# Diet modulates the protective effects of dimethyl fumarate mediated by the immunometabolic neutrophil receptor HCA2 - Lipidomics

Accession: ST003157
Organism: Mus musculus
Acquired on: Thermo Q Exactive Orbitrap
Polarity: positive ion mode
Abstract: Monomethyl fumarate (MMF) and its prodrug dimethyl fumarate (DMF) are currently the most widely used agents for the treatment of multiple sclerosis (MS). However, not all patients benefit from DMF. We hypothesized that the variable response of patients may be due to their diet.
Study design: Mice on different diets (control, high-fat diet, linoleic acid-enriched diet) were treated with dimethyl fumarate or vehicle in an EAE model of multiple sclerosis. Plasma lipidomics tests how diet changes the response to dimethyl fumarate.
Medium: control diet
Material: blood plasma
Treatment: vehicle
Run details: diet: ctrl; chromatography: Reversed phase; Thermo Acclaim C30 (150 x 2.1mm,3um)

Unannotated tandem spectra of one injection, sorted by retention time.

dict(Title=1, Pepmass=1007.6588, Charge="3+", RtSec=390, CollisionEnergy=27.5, Mz=[221.6155,283.1752,304.7305,309.2795,310.2834,362.0459,463.7864,567.0749,619.0019,701.1288,768.8604,1454.8864,1466.4072], relInt=[72,84,78,999,201,97,94,114,102,96,103,122,136])

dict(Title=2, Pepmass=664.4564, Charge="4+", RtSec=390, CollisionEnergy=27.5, Mz=[187.1394,241.7012,282.7877,309.2802,411.7700,474.4478,552.3342,2474.0122], relInt=[229,291,311,999,320,394,516,500])

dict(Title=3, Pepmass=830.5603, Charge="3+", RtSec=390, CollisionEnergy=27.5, Mz=[177.1862,184.0738,185.0768,185.7175,274.5549,309.2803,310.2831,325.3056,486.9265,962.3196,1992.1869], relInt=[43,999,285,48,57,634,150,73,71,80,109])

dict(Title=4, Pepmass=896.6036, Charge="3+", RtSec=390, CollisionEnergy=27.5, Mz=[272.7271,283.2653,309.2801,310.2838,323.2605,387.7687,758.7831,1024.5677], relInt=[65,134,999,331,167,76,91,96])

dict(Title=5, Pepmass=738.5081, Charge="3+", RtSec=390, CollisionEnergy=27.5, Mz=[177.1125,194.2851,281.4611,283.2643,284.2683,307.2666,309.2794,358.2043,608.8539,1386.7699,2198.1321], relInt=[188,179,188,999,228,309,783,207,238,300,346])

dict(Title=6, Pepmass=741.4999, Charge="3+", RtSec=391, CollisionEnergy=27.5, Mz=[154.9121,162.1329,177.1124,187.7140,193.8317,283.1753,307.2635,309.2794,310.2830,373.5065,455.6188,456.5272,725.5019], relInt=[18,17,82,19,21,37,214,999,182,30,36,28,28])

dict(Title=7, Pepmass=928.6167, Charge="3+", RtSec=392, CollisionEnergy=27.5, Mz=[195.1228,199.0970,221.1384,239.1499,243.1232,265.2549,283.1753,309.2797,310.2828,327.2015,331.1766,353.3064,371.2295,375.2028,415.2567,419.2292,463.2583,507.2850], relInt=[14,11,15,21,15,19,28,999,162,20,17,15,14,12,12,12,13,10])

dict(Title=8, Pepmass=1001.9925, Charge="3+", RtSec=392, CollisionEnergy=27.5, Mz=[221.1411,239.1498,243.1234,265.2553,283.1767,307.2656,309.2797,310.2828,311.2926,327.2036,335.2982,353.3059,371.2301,375.2060,381.8775,419.2306,463.2532,600.8812,1330.2667], relInt=[12,17,14,12,23,33,999,219,34,20,15,18,28,13,13,17,19,13,15])

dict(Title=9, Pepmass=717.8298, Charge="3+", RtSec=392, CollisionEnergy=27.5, Mz=[155.0706,161.1332,172.6719,175.0969,175.1483,177.1125,184.0737,199.0960,221.1389,239.1499,243.1224,263.2375,266.6960,283.2637,291.5772,292.3481,307.2644,308.2673,309.2796,310.2832,327.2014,331.1772,335.5984,375.2066,421.5935,650.4468,693.2799,1834.7444], relInt=[18,16,16,39,20,105,82,24,23,24,30,33,22,38,28,19,423,95,999,188,24,24,20,25,21,51,27,29])

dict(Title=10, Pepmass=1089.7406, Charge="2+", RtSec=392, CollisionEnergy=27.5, Mz=[153.8842,158.6259,177.1129,242.7231,242.8018,307.2635,309.2796,310.2841,404.9035,819.7521,920.1451,1323.8894,2115.0203], relInt=[30,32,80,36,39,251,999,136,45,63,54,63,65])

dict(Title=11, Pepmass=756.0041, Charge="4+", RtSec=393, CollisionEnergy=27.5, Mz=[283.1805,304.0381,307.2636,309.2796,309.3150,310.2842,620.4305,866.3222,1047.0729,1054.8329,1127.0826,1637.3224,1705.9092,2108.5771,2851.7256], relInt=[36,32,198,999,55,128,401,47,52,52,50,54,56,52,62])

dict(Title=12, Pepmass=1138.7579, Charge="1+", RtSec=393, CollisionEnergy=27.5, Mz=[91.9488,91.9537,115.9243,146.1842,154.8029,219.1747,309.2802,316.3763,472.6838,563.2294,731.4052], relInt=[604,629,349,286,275,594,392,310,278,999,390])

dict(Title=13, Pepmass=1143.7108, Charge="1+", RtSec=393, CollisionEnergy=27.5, Mz=[89.0601,91.9486,91.9544,221.0161,284.2341,484.1188,697.4460,1143.7068], relInt=[260,344,330,149,159,167,176,999])

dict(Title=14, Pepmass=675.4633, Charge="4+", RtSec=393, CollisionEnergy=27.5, Mz=[197.2419,215.5165,239.7305,267.8832,309.2791,310.2848,412.8390,495.0859,564.9774,616.1794,769.5850,931.9371,1000.7820,1527.3101], relInt=[117,145,139,141,999,213,180,228,189,207,236,184,195,221])

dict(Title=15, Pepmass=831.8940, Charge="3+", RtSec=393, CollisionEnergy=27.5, Mz=[184.0742,186.8555,282.4634,283.2635,284.2705,307.7065,309.2791,310.2851,517.2958,1035.5947], relInt=[277,98,90,667,109,115,999,284,128,155])

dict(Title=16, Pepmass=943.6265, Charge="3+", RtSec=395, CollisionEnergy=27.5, Mz=[195.1231,221.1389,239.1495,243.1227,265.2534,283.1753,287.1497,309.2798,310.2831,311.2927,327.2021,331.1773,353.3068,371.2286,375.2029,415.2552,419.2299,463.2560], relInt=[12,12,18,11,13,27,14,999,165,16,22,17,18,16,13,11,15,15])

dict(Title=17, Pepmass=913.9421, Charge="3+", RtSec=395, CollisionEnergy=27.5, Mz=[195.1232,199.0962,221.1388,239.1503,243.1227,265.2529,283.1765,287.1491,307.2652,309.2798,310.2831,311.2903,327.2032,331.1772,353.3067,371.2302,375.2033,415.2552,419.2291,463.2566], relInt=[13,12,14,25,10,18,31,15,24,999,159,12,20,13,12,16,19,12,14,13])

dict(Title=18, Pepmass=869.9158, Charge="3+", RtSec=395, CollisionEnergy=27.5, Mz=[195.1223,199.0963,221.1390,239.1497,243.1223,265.2539,283.1766,283.2631,287.1493,307.2631,309.2797,310.2831,327.2026,331.1759,353.3060,371.2281,375.2033,415.2566,419.2311,693.3815], relInt=[16,14,16,21,21,23,28,34,22,11,999,157,20,20,20,14,21,11,17,13])

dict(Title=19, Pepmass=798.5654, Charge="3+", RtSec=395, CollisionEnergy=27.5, Mz=[173.3431,184.0740,184.0978,240.4325,255.9316,272.6709,283.2636,284.2663,309.2800,310.2839,421.4618,461.4620,479.7844,780.5543,798.5737,854.4572,1577.2433], relInt=[11,999,17,11,14,12,89,33,124,26,13,15,17,37,36,17,20])

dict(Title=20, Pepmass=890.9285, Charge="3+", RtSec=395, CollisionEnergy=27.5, Mz=[235.1036,239.1480,283.1782,283.2642,284.2683,292.2961,307.2642,309.2798,310.2829,371.2281,383.4383,939.5217,1123.8179,1437.6150], relInt=[37,40,64,665,95,37,85,999,159,62,43,58,52,56])

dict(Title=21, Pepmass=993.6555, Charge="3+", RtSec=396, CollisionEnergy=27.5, Mz=[217.7427,283.2642,309.2797,310.2830,440.9467,540.7704,959.1533,1823.3215,1978.2500,2603.4458], relInt=[118,274,999,378,160,222,184,181,234,255])

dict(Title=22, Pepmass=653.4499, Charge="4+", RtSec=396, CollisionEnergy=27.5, Mz=[179.2523,255.1456,309.2801,310.2835,509.6429,1466.0880], relInt=[109,138,999,186,177,193])

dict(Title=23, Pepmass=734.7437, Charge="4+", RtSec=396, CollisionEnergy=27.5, Mz=[309.2798,310.2852,429.2518,1062.3889], relInt=[999,254,105,122])

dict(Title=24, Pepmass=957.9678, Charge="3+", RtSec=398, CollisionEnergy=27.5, Mz=[221.1389,239.1488,243.1225,265.2522,283.1762,287.1498,307.2626,309.2796,310.2831,311.2949,327.2025,331.1783,353.3065,371.2288,375.2000,415.2541,419.2297,463.2564,509.1854,551.3074], relInt=[18,14,10,18,20,10,31,999,116,11,27,13,17,14,10,14,19,12,12,12])

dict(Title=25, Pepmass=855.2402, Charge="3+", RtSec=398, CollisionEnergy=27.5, Mz=[177.1125,184.0737,195.1235,221.1396,239.1499,247.2449,265.2537,283.1755,283.2647,287.1499,309.2795,310.2832,311.2903,327.2009,331.1783,353.3076,371.2309,415.2553,562.4011,597.1578,754.6943,857.5262,873.4492,926.5593,1075.5310,1327.4161,1452.0317,1556.3704], relInt=[72,42,16,13,23,11,25,30,33,15,999,142,24,20,17,25,14,16,12,14,13,14,12,14,15,14,13,15])

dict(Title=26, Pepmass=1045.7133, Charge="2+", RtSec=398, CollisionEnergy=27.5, Mz=[155.0705,175.0976,177.1127,199.1449,226.6268,234.6009,259.7554,302.5750,307.2641,308.2689,309.2796,310.2828,348.7918,351.2905,351.7930,359.0544,857.6068,1113.1704], relInt=[24,24,65,23,29,30,25,25,328,68,999,140,30,36,33,28,39,42])

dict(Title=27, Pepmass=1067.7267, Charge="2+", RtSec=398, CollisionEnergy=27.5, Mz=[166.6461,169.0187,177.1129,192.5227,307.2645,308.2669,309.2797,310.2821,473.6804,566.4988,596.3323,660.1939], relInt=[23,25,69,22,380,54,999,150,33,43,43,38])

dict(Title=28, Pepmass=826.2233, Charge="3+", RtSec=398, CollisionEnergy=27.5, Mz=[177.1122,184.0740,186.3728,217.1069,221.1399,277.1782,283.2636,299.0665,307.2641,309.2798,310.2826,565.5483,643.3555,768.2026,1445.5555,1960.4338], relInt=[78,262,22,21,26,33,79,24,42,999,150,32,39,34,38,39])

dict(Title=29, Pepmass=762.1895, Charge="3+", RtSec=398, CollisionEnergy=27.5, Mz=[177.1122,184.0737,188.8860,239.3049,246.2354,307.2639,309.2797,310.2838,459.2761,1123.3951,1508.7930], relInt=[120,102,29,31,30,269,999,153,51,49,51])

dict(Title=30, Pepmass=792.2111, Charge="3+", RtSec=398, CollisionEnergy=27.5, Mz=[177.1123,222.7991,275.4769,283.1776,283.2648,309.2795,310.2822,653.3051,666.4606], relInt=[100,29,25,26,76,999,227,34,37])
